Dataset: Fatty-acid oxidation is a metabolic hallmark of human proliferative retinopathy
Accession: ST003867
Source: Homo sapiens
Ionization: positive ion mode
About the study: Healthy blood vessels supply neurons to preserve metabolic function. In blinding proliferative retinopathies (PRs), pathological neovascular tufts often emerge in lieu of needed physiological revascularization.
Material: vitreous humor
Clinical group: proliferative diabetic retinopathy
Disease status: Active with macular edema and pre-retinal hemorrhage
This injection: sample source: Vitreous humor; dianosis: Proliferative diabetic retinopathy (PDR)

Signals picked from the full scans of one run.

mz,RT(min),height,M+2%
80.049,5.37,8.5e4,-
113.964,5.38,4.5e5,-
99.013,5.38,5.9e4,-
77.039,5.39,1.1e5,-
470.350,5.39,8.0e4,-
272.233,5.40,2.0e5,-
505.389,5.40,1.3e5,-
226.785,5.40,6.9e4,-
300.264,5.40,5.7e4,-
228.172,5.41,8.5e5,-
181.053,5.41,6.8e5,-
100.112,5.41,6.3e5,-
522.597,5.41,3.7e5,-
203.035,5.41,3.3e5,-
227.565,5.41,2.4e5,-
163.042,5.41,1.9e5,-
453.343,5.41,1.6e5,-
226.788,5.41,1.4e5,-
110.521,5.41,1.0e5,-
475.325,5.41,7.8e4,-
265.131,5.41,1.6e5,-
193.097,5.41,1.3e5,-
312.130,5.41,1.1e5,-
245.082,5.41,9.0e4,-
494.566,5.42,9.7e4,-
168.065,5.42,9.2e4,-
523.855,5.42,6.8e4,-
146.980,5.43,1.0e6,-
154.990,5.43,9.7e5,-
159.969,5.43,9.6e5,-
180.990,5.43,9.5e5,-
131.930,5.43,6.7e5,-
97.969,5.43,5.3e5,-
89.507,5.43,5.2e5,-
181.988,5.43,4.7e5,59
139.963,5.43,4.0e5,-
287.889,5.43,4.0e5,-
139.988,5.43,3.8e5,-
213.983,5.43,3.7e5,-
186.981,5.43,3.4e5,-
224.012,5.43,3.1e5,-
140.962,5.43,2.6e5,-
109.022,5.43,2.4e5,-
328.915,5.43,2.4e5,-
97.514,5.43,1.7e5,-
133.927,5.43,1.7e5,-
142.959,5.43,1.6e5,-
99.512,5.43,1.4e5,-
109.522,5.43,1.3e5,-
215.980,5.43,1.1e5,-
130.533,5.43,1.1e5,-
170.961,5.43,1.1e5,-
328.892,5.43,1.1e5,-
112.018,5.43,1.0e5,-
149.940,5.43,9.2e4,-
142.991,5.43,8.8e4,-
129.959,5.43,8.8e4,-
98.014,5.43,8.3e4,-
752.559,5.43,8.3e4,-
272.982,5.43,8.2e4,-
137.000,5.43,7.9e4,-
750.543,5.43,7.1e4,-
173.957,5.43,6.6e4,-
331.915,5.43,6.4e4,-
127.087,5.44,8.2e4,-
724.527,5.45,1.1e5,-
491.374,5.45,7.7e4,-
204.087,5.46,3.7e5,-
155.054,5.46,1.8e5,-
138.055,5.46,1.6e5,-
129.054,5.46,6.3e4,-
127.075,5.46,6.0e4,-
226.082,5.47,2.4e5,-
186.076,5.47,2.1e5,-
112.050,5.47,9.3e4,-
283.011,5.47,6.1e4,-
152.057,5.48,2.7e5,-
222.097,5.48,1.5e5,-
248.064,5.48,8.9e4,-
768.554,5.48,7.8e4,-
215.095,5.48,7.0e4,-
244.079,5.48,9.3e5,-
206.072,5.48,4.1e5,-
174.039,5.48,1.9e5,-
354.932,5.49,8.0e4,-
199.169,5.49,6.7e4,-
267.155,5.50,5.7e4,-
183.113,5.51,1.2e5,-
284.178,5.51,5.9e4,-
335.095,5.52,9.5e5,-
214.084,5.52,2.0e5,-
173.081,5.52,1.0e5,-
364.121,5.54,1.6e5,-
376.267,5.54,1.4e5,-
163.087,5.55,2.3e5,-
527.403,5.55,1.2e5,-
336.098,5.55,1.1e5,-
330.139,5.55,8.8e4,-
393.240,5.56,2.0e5,-
158.096,5.56,1.2e5,-
